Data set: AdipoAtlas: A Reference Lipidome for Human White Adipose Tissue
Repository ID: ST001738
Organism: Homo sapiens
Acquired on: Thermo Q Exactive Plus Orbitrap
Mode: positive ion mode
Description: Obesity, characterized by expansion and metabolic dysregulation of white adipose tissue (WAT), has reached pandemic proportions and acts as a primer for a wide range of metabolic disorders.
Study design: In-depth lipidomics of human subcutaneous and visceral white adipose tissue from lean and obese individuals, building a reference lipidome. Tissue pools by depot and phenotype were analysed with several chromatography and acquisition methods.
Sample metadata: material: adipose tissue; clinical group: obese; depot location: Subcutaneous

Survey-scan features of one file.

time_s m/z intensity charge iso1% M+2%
392 883.557 2.2e5 - - -
392 1158.863 2.0e5 - - -
392 212.074 1.2e6 - - -
392 404.789 2.4e5 - - -
392 166.052 2.2e5 - - -
393 738.541 1.8e6 1 45 -
393 411.770 8.9e5 2 39 -
393 730.575 6.7e5 1 48 -
393 196.648 4.1e5 2 33 -
393 808.544 2.8e5 - - -
393 160.970 2.5e5 - - -
393 870.601 1.9e5 - - -
393 159.970 2.6e6 - - -
393 775.606 1.2e6 - - -
393 413.279 7.8e5 2 74 -
393 812.603 7.3e5 - - -
393 177.981 6.5e5 - - -
393 214.084 4.1e5 - - -
393 774.064 3.6e5 2 99 -
393 793.558 3.4e5 2 113 -
393 201.997 2.3e5 - - -
393 792.550 2.1e5 - - -
394 1187.363 3.9e5 2 85 -
394 791.557 3.3e5 - - -
394 791.625 1.3e6 1 24 -
394 754.574 4.0e5 1 60 -
394 807.084 2.7e5 - - -
394 723.488 2.1e5 - - -
395 794.567 1.9e6 2 53 -
395 795.573 1.8e6 2 82 -
395 785.086 7.9e5 1 78 -
395 784.077 6.7e5 - - -
395 865.573 6.2e5 - - -
395 798.638 6.1e5 - - -
395 1188.370 5.3e5 2 80 -
395 803.560 3.0e5 - - -
396 773.561 3.0e5 - - -
396 1176.872 2.9e5 2 84 -
396 1164.370 2.8e5 2 80 -
396 287.233 2.0e5 - - -
396 489.315 5.7e5 2 57 -
396 792.060 3.9e5 2 144 -
396 857.540 3.2e5 - - -
396 1173.852 2.7e5 2 202 -
397 770.569 2.0e6 2 78 -
397 399.770 1.6e6 1 17 -
397 864.570 1.2e6 - - -
397 1174.858 5.5e5 2 95 -
397 478.329 2.7e5 - - -
397 829.532 2.6e5 - - -
397 235.012 2.1e5 - - -
397 568.376 2.0e5 - - -
397 782.061 2.6e6 1 51 -
397 796.525 2.2e6 - - -
397 772.077 1.3e6 1 18 -
397 758.605 1.2e6 - - -
397 778.552 1.1e6 2 75 -
397 862.554 1.1e6 1 55 -
397 190.144 7.9e5 - - -
397 858.553 6.9e5 1 48 -
397 1160.342 4.9e5 2 118 -
397 763.492 4.8e5 2 66 -
397 714.544 3.7e5 - - -
397 758.626 3.3e5 - - -
397 190.395 3.0e5 - - -
397 799.640 2.7e5 - - -
397 794.076 2.4e5 - - -
397 761.268 1.9e5 - - -
398 398.762 1.4e6 - - -
398 781.051 7.0e5 - - -
398 759.535 6.1e5 - - -
398 775.566 4.3e5 - - -
398 1163.864 2.4e5 - - -
398 876.526 2.3e5 - - -
398 391.781 2.0e5 - - -
398 762.062 1.9e5 - - -
398 748.576 4.0e5 - - -
398 1159.342 3.4e5 - - -
398 515.007 2.5e5 - - -
399 771.574 1.7e6 - - -
399 779.079 9.2e5 2 115 -
399 400.271 7.9e5 2 33 -
399 760.538 7.5e5 1 45 -
399 189.640 6.1e5 - - -
399 776.573 4.3e5 2 58 -
399 1158.869 3.2e5 - - -
399 520.795 2.6e5 - - -
399 800.652 2.5e5 - - -
399 784.571 2.1e6 - - -
399 778.074 6.7e5 2 87 -
399 761.552 5.7e5 - - -
399 760.519 3.4e5 - - -
399 1158.338 2.8e5 - - -
400 778.535 1.5e6 1 54 -
400 777.543 5.1e5 2 115 -
400 568.711 2.7e5 - - -
400 184.073 2.4e6 - - -
400 704.559 2.1e6 1 42 9
400 768.552 1.8e6 - - -
400 774.639 1.5e6 1 53 -
